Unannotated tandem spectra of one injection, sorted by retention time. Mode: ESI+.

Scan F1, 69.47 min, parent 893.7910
313.230 14
369.282 5
563.595 100
579.567 7
580.590 5
592.612 9
593.594 14
594.611 10
605.606 4
606.598 4
611.584 48
619.626 6
620.604 5
637.594 7
651.579 25
653.600 15
875.841 9
876.842 7

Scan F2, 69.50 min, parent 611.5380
141.129 12
155.112 18
213.132 15
225.277 40
263.321 19
281.220 86
295.218 100
307.316 12
313.312 35
329.277 16
351.395 18
355.071 44
356.066 42
357.104 21
369.280 82
371.322 41
593.508 13
594.475 18

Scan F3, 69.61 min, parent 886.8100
95.085 8
176.123 6
180.208 8
184.073 100
231.001 7
239.992 6
240.219 7
267.835 7
283.018 73
288.790 6
289.250 9
325.704 6
352.896 7
460.659 6
603.424 6
605.540 6
668.203 6
809.878 7

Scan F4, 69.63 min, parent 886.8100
282.951 6
537.559 8
538.529 23
539.541 20
587.585 4
589.584 4
601.641 4
602.660 3
611.565 4
612.566 10
613.591 11
626.569 5
627.569 7
629.551 4
630.558 4
868.806 8
869.839 100
886.814 4

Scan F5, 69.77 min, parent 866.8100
552.553 19
553.555 18
563.531 8
564.545 27
565.553 43
566.557 55
567.575 56
577.575 16
578.573 55
579.570 68
580.550 14
581.565 14
591.592 21
592.581 78
593.586 100
606.572 9
607.581 12
849.820 25

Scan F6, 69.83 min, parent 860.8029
184.073 100
185.077 16
186.077 4
207.998 4
236.029 4
283.018 19
284.021 2
351.756 2
362.246 2
384.294 2
578.520 3

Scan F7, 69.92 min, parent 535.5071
135.119 24
149.137 16
169.101 15
219.237 15
225.241 28
237.157 32
253.180 13
255.264 16
263.330 17
281.145 89
289.235 47
295.226 14
307.274 82
503.108 39
517.362 16
518.216 13
519.139 100
526.874 23

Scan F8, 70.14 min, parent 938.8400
313.271 36
314.286 26
370.328 22
591.691 20
592.642 39
593.738 58
607.591 33
608.634 39
626.689 30
627.553 28
653.645 62
654.642 93
655.644 30
656.685 49
678.654 26
682.792 19
920.901 51
921.858 100

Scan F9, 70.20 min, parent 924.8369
313.382 5
577.572 44
578.693 7
579.605 47
603.575 8
605.642 8
623.713 10
625.581 36
641.518 13
642.650 13
651.662 20
653.657 5
664.575 7
667.833 6
839.713 19
889.785 6
906.493 28
907.790 100

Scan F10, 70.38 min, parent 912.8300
283.007 31
284.024 12
287.202 19
563.620 14
566.635 11
607.615 15
608.537 20
626.546 40
627.587 56
628.550 100
629.583 62
630.595 56
651.575 28
652.556 95
655.559 13
656.749 12
894.891 11
895.809 76

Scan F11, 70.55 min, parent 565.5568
113.129 18
127.153 23
141.075 25
155.080 37
169.078 31
183.184 23
225.201 51
239.291 69
253.250 85
263.233 30
267.324 19
281.236 89
291.284 37
297.330 38
309.290 100
325.329 20
547.467 26
548.422 22

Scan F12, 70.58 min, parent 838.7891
537.522 26
551.543 60
565.541 100
566.200 4
579.560 18
593.650 4
653.584 5

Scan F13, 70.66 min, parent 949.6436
340.033 12
557.609 79
558.293 3
575.639 100
625.601 3
639.637 3
653.653 4
667.583 10
932.620 10

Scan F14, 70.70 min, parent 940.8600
591.633 5
592.663 16
593.701 10
606.647 4
613.677 9
628.600 6
634.712 5
639.625 4
641.730 5
653.699 4
655.778 4
656.562 20
658.631 4
659.564 10
684.773 7
855.576 4
922.917 29
923.885 100

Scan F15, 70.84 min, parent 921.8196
295.286 3
313.257 14
369.289 6
591.633 100
606.650 3
607.614 3
611.568 5
619.630 5
620.640 5
621.630 6
622.653 5
625.658 3
637.653 3
639.639 44
651.619 26
653.607 14
903.910 9
904.966 5

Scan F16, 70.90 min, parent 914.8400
283.023 14
289.240 10
566.716 10
567.734 6
587.652 17
607.688 8
608.695 14
629.647 13
630.666 30
631.636 13
632.704 23
641.673 11
654.755 24
658.686 11
659.578 13
896.953 43
897.889 100
898.635 6

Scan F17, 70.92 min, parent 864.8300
463.305 8
536.266 5
551.639 12
563.546 35
564.686 25
565.650 70
577.603 46
578.552 5
579.588 27
589.811 6
590.624 25
591.589 100
593.659 7
605.643 12
619.674 5
782.707 7
846.466 7
847.800 56

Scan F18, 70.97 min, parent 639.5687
169.123 13
183.095 15
197.214 19
211.139 14
253.206 48
283.324 42
291.285 17
295.198 91
309.269 79
311.287 34
313.232 28
351.275 14
353.350 27
369.249 100
371.299 45
583.344 16
621.486 34
622.587 38

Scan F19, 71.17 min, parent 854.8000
551.560 26
552.557 79
553.527 63
554.181 3
579.586 31
580.588 100
581.559 93
582.261 3
608.599 3
609.602 4

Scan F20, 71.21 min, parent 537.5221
99.116 8
113.130 6
127.120 14
137.142 6
141.067 17
155.101 26
169.116 16
183.111 8
225.148 37
239.139 12
263.205 23
281.220 100
282.160 10
297.294 21
309.367 8
504.164 11
520.054 69
521.183 12

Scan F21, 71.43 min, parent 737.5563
154.985 8
245.242 17
247.238 13
263.283 100
295.338 9
301.251 31
399.366 11
455.103 9
475.383 23
481.523 15
527.667 8
592.147 9
601.690 35
613.455 13
637.481 8
663.718 11
709.905 10
719.686 31

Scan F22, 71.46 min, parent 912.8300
283.064 25
546.475 10
573.538 11
574.545 12
600.503 17
601.562 9
602.634 17
606.645 9
627.584 33
628.661 100
629.614 12
630.614 41
651.690 8
652.576 54
655.543 19
656.668 54
684.652 17
895.879 12

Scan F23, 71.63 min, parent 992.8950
293.365 2
645.753 34
646.751 4
647.884 3
651.733 3
663.829 3
681.665 2
693.785 6
694.673 2
710.726 3
721.711 6
733.772 3
907.691 5
919.034 2
957.902 2
975.853 100

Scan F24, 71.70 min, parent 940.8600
591.635 12
593.667 8
594.650 29
595.637 23
599.578 5
627.692 6
628.649 5
629.672 8
639.780 6
653.620 6
654.676 8
655.622 13
656.711 10
657.652 7
658.681 7
855.816 9
923.016 20
924.004 100

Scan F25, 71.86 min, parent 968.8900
464.267 7
619.687 7
620.712 34
621.727 18
626.436 6
631.556 8
641.644 9
665.746 6
667.590 6
668.640 8
684.706 8
687.636 29
713.605 10
715.722 8
832.571 6
909.395 6
950.821 35
951.938 100

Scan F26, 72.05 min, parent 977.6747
339.999 6
375.382 4
459.510 4
585.666 86
586.369 3
603.759 100
604.491 3
625.677 5
632.638 3
639.746 3
679.702 3
693.713 6
695.727 7
697.843 3
721.721 3
735.771 3
959.518 5
960.896 9

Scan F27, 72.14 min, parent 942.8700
593.748 9
594.823 11
595.692 4
601.457 5
615.615 8
629.587 9
641.835 5
642.856 4
643.731 4
658.756 8
659.708 13
669.631 5
687.782 8
874.266 4
882.853 5
907.561 6
924.881 22
925.878 100

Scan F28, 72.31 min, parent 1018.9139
623.614 3
625.588 3
649.665 4
651.681 5
652.656 4
673.697 100
719.781 15
735.780 7
736.742 10
738.763 2
933.685 4
983.928 3
1001.978 59

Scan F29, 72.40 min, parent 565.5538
113.139 12
123.056 6
127.069 20
141.028 16
151.152 6
155.061 28
169.119 34
183.157 24
197.167 18
211.173 10
239.181 28
253.219 52
281.255 31
291.292 38
297.275 32
309.300 100
325.396 8
547.529 8

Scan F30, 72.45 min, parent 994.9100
625.675 11
626.523 8
627.648 13
628.651 6
645.763 7
647.692 7
648.719 42
649.716 38
664.639 9
710.678 10
712.723 18
721.716 11
738.721 8
909.623 35
910.710 7
977.065 22
977.963 100
978.611 8

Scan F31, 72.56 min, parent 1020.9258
373.426 2
651.507 7
663.744 15
673.746 33
674.915 5
675.838 6
693.664 2
721.713 9
736.624 3
738.191 3
903.515 3
986.040 3
1002.867 3
1003.956 100
1004.712 4

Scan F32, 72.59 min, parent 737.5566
199.183 13
263.266 100
301.338 25
369.301 14
425.499 28
449.394 14
455.290 12
475.346 34
596.592 11
601.652 20
613.656 17
625.572 13
663.747 21
664.703 27
677.632 10
692.132 11
719.847 81
720.791 25

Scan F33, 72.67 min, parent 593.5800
127.112 12
155.177 18
184.162 8
197.245 16
211.234 23
239.280 20
249.265 9
265.330 9
267.275 18
311.317 20
323.226 14
325.394 15
327.357 9
353.385 9
459.119 8
575.682 29
576.651 24
585.192 100

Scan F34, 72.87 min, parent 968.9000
580.592 4
600.629 5
619.565 8
621.673 9
622.854 23
623.724 28
647.767 14
655.962 5
667.755 4
669.711 4
685.692 5
686.812 7
695.780 12
832.568 5
867.542 5
883.995 13
932.633 4
951.851 100

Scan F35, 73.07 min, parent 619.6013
137.076 6
151.118 9
165.167 5
177.095 6
179.185 5
205.134 9
219.218 9
233.218 6
247.188 6
289.287 6
297.291 8
307.372 5
335.369 5
345.313 55
363.350 100
373.360 35
391.467 47
602.452 9

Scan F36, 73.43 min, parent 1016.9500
603.624 19
604.571 45
605.597 32
606.576 9
607.683 6
631.648 4
632.677 11
633.586 10
661.721 3
687.714 3
688.767 11
689.695 16
714.695 12
715.859 32
716.730 65
717.712 100
982.139 3
999.966 59

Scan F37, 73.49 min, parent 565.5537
113.084 11
127.075 18
141.063 17
151.141 8
155.172 25
169.162 36
183.168 28
197.195 17
225.242 12
239.241 13
253.268 41
263.320 9
281.248 43
291.290 37
297.253 36
309.289 100
325.341 13
547.528 9

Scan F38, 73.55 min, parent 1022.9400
625.645 3
653.595 4
654.619 5
664.778 5
673.804 22
675.838 7
676.849 16
677.786 27
691.815 5
692.730 4
720.651 4
737.730 4
738.850 7
749.696 16
766.882 8
988.067 7
1004.835 5
1006.051 100

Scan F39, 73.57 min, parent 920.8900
577.448 36
591.673 77
603.331 48
605.540 40
619.635 100
620.838 37
621.686 48
636.698 88
637.465 52
649.819 51
661.707 76
664.876 28
667.243 37
784.600 37
835.741 26
891.451 27
892.834 24
903.552 56

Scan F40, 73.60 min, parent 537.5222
127.121 6
137.165 4
141.145 7
155.166 14
183.207 4
281.169 67
282.129 16
283.146 5
285.311 5
297.277 8
313.312 5
481.367 8
504.234 39
505.174 9
519.337 25
520.169 100
521.224 44
522.164 4

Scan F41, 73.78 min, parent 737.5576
171.094 8
184.127 12
263.294 100
369.321 12
451.550 13
455.387 7
471.921 8
475.409 27
494.576 8
520.419 8
591.535 8
601.616 17
613.548 12
661.262 11
663.630 30
681.570 13
719.688 26
720.747 14

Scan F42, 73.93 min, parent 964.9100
552.638 8
553.533 6
577.578 24
578.587 66
579.585 61
580.602 18
581.637 12
606.654 11
607.675 11
662.696 22
663.703 49
664.721 62
665.725 66
689.757 13
690.735 69
691.730 100
692.665 6
947.993 24

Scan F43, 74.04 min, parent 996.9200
606.801 4
628.656 7
647.714 9
649.724 16
650.701 28
651.711 33
677.663 4
711.751 9
713.757 6
714.919 7
722.412 5
723.741 13
768.722 5
911.752 11
922.589 6
961.374 5
978.765 10
980.043 100

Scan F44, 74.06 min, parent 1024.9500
306.318 5
507.355 5
627.509 4
651.816 5
675.831 4
676.875 9
677.801 15
685.681 4
697.770 9
725.075 5
743.835 9
754.929 4
779.595 5
829.657 5
907.757 4
909.668 4
1007.483 5
1008.114 100

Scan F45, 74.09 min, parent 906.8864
283.038 4
287.034 5
551.558 7
577.647 15
578.685 7
579.525 13
604.594 9
605.556 100
606.706 18
607.654 52
625.636 9
633.735 24
635.681 4
647.513 22
821.659 6
848.446 4
889.145 7
889.892 13

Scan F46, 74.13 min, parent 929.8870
321.235 5
391.445 3
577.529 16
647.658 69
655.750 3
673.678 100

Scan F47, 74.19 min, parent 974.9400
577.834 25
589.618 42
607.654 19
614.600 11
621.734 27
635.461 14
661.776 14
669.822 22
671.833 18
673.835 20
675.756 100
677.733 34
691.826 17
701.840 29
719.703 14
938.601 18
956.689 21
958.277 19

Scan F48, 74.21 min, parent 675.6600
149.164 6
179.125 8
193.210 11
248.260 7
261.249 8
266.246 9
267.299 7
290.340 7
307.286 9
323.382 10
364.676 7
373.438 32
374.453 49
391.354 63
392.431 100
401.415 10
419.475 26
657.449 22

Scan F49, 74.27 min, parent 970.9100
601.762 32
621.796 23
642.432 23
647.133 19
649.726 41
660.823 27
685.659 29
686.636 60
687.671 33
688.738 68
701.646 28
874.452 22
885.884 29
907.230 29
952.690 100
953.424 36
954.029 36
961.940 22

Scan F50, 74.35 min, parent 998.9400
631.761 20
649.784 12
651.752 42
659.549 8
669.718 11
671.720 25
701.956 13
717.806 8
724.702 8
725.761 25
735.475 8
857.535 8
886.786 9
913.961 21
963.638 12
980.669 40
981.458 31
982.078 100

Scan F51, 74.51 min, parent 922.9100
537.543 30
551.484 57
577.641 41
594.232 7
619.745 7
621.652 8
635.836 9
649.734 100
650.668 10
661.520 5
663.709 49
677.919 10
691.940 6
835.709 6
837.651 8
863.967 10
904.710 20
905.766 24

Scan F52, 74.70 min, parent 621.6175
127.141 17
141.126 32
155.079 43
169.206 30
183.187 23
197.215 31
211.162 32
225.250 27
239.291 51
253.247 22
267.328 17
297.304 31
309.363 40
347.398 46
365.294 100
603.419 12
604.534 19
621.627 35

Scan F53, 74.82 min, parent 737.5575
184.126 9
245.285 7
263.206 100
265.236 6
293.342 7
429.454 9
457.535 10
475.386 28
601.541 12
602.513 15
608.655 9
613.859 9
625.399 6
663.572 33
665.174 6
677.484 10
719.840 39
720.687 14

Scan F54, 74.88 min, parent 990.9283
577.579 81
578.520 2
579.542 5
605.588 65
607.669 2
633.667 2
661.754 3
663.700 20
689.717 64
691.732 100
717.737 82
719.733 2
974.008 13

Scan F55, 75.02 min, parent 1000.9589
413.233 15
522.070 12
531.526 13
633.791 40
659.767 12
663.767 16
697.751 16
701.929 54
703.924 27
713.833 15
718.739 14
729.755 16
881.444 18
915.703 26
933.607 22
965.597 22
983.239 100
984.031 79

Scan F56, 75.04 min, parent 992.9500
577.576 12
578.555 38
579.578 32
580.600 8
581.689 8
605.629 24
606.612 66
607.619 54
664.724 8
665.803 10
689.728 17
690.715 70
691.724 100
692.747 70
693.739 75
718.736 35
719.768 48
975.948 19

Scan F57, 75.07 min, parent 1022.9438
618.993 4
626.787 5
637.650 7
654.677 4
655.688 5
665.613 7
677.847 89
710.689 4
712.740 10
721.774 11
737.815 5
738.706 16
739.798 5
740.841 9
765.814 6
919.624 4
1005.942 56
1022.939 100

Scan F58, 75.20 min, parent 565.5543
141.177 10
155.115 29
165.069 6
169.146 22
183.165 19
225.173 7
239.298 14
258.239 7
281.347 23
291.344 32
297.291 31
299.358 5
309.329 100
323.388 6
509.675 6
547.523 26
548.374 31
556.962 6

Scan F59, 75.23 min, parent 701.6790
163.119 5
184.069 8
233.249 5
247.306 4
261.218 5
289.256 8
303.334 5
307.361 11
317.380 7
321.344 4
345.426 6
363.435 7
373.435 34
391.448 57
401.451 43
419.449 100
683.651 11
684.592 4

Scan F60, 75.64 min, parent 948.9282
303.856 7
603.677 30
605.556 7
628.688 7
629.630 18
648.801 6
649.626 17
651.999 7
663.751 12
675.964 15
689.526 13
693.864 13
819.508 7
863.852 6
864.692 6
889.849 7
931.804 35
948.921 100

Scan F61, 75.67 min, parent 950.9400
537.632 6
551.553 50
565.600 28
605.715 16
620.998 4
623.742 3
637.434 4
647.884 4
649.760 16
651.645 6
663.663 16
677.761 100
691.758 8
705.852 3
865.547 5
868.740 5
933.309 3
933.955 20

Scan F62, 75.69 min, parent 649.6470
155.115 29
169.104 48
183.154 40
197.187 34
211.180 57
225.150 38
239.167 57
253.221 35
267.312 28
281.280 18
297.325 50
337.321 45
374.420 20
375.387 85
391.401 29
392.439 38
393.381 100
631.596 17

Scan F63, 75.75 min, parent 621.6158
113.085 12
141.178 21
155.195 31
169.169 49
183.158 56
197.154 23
225.245 33
239.220 53
267.274 18
297.257 57
309.361 35
337.379 6
347.396 70
365.381 100
375.357 6
565.370 14
603.599 14
604.428 11

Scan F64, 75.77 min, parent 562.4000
279.974 17
281.093 11
298.349 8
315.354 8
335.397 11
402.293 8
416.153 8
426.995 20
435.403 9
500.272 10
502.464 15
503.228 8
508.617 10
520.366 50
534.098 9
540.045 13
544.467 100
545.480 97

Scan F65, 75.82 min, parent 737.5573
184.193 11
185.115 8
263.307 100
333.384 8
425.429 14
449.405 8
455.363 11
473.345 8
475.370 18
519.274 8
591.620 13
601.470 17
611.593 9
613.584 15
625.508 8
663.577 18
719.742 56
720.575 9

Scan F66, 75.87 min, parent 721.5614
183.992 100
185.036 8
483.466 5
550.341 5
592.515 5
595.474 69
596.547 7
597.507 13
606.466 83
616.342 6
620.788 7
661.598 42
677.474 7
693.257 7
694.186 7
703.806 21
704.573 39
712.392 5

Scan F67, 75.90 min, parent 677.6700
184.111 20
221.237 14
239.274 12
248.291 11
266.318 12
267.318 11
283.308 11
365.382 12
369.432 11
374.429 71
391.431 39
392.446 100
393.447 77
617.598 67
621.305 21
659.625 45
660.530 67
661.541 32

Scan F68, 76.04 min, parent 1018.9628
577.656 4
605.594 100
633.633 26
635.654 5
661.738 5
663.679 8
689.695 21
691.786 18
717.726 92
718.487 2
719.738 69
720.421 2
745.747 15
1001.995 10

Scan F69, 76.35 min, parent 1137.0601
833.850 3
834.818 19
835.880 31
861.860 13
862.868 60
863.842 100

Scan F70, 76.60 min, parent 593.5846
155.081 15
183.222 10
197.195 6
211.205 10
225.246 12
267.326 9
281.291 11
297.257 8
310.342 9
319.387 13
325.284 8
337.404 28
453.389 8
459.150 10
537.358 9
575.476 24
576.478 26
585.140 100

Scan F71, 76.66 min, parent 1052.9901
439.478 14
451.751 20
615.581 16
658.553 21
693.541 13
705.789 71
779.769 14
793.428 17
795.864 12
796.873 21
809.943 12
811.687 19
901.731 13
932.716 16
967.971 54
968.604 21
1035.100 20
1036.056 100

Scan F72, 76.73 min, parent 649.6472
155.194 21
169.214 37
183.201 41
197.210 30
211.224 38
225.258 35
239.300 49
277.322 10
281.346 28
284.324 11
295.215 12
297.315 34
337.416 35
375.440 100
515.670 10
593.531 28
631.794 37
632.697 21

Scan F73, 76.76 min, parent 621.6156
141.166 43
155.182 39
169.208 64
183.216 59
197.193 45
225.279 38
239.115 74
267.328 33
269.231 40
281.305 78
284.967 42
309.363 75
319.356 90
337.367 100
565.374 41
603.954 77
604.727 66
613.372 36

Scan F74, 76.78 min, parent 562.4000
182.189 11
279.331 16
326.404 19
339.360 12
340.393 15
357.363 9
396.304 11
399.221 22
477.187 18
485.359 10
490.672 9
502.540 10
520.288 14
527.568 24
534.596 11
542.690 10
544.492 100
545.320 47

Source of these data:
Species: Homo sapiens
Instrument: LTQ Orbitrap Velos
Preparation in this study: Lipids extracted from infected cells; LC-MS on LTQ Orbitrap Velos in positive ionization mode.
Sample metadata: dose: MOI 5; time: 48 h post-infection; treatment: mock infection; method: lipidomics, positive ionization, LTQ Orbitrap Velos; strain: 2B4; material: cells
Project: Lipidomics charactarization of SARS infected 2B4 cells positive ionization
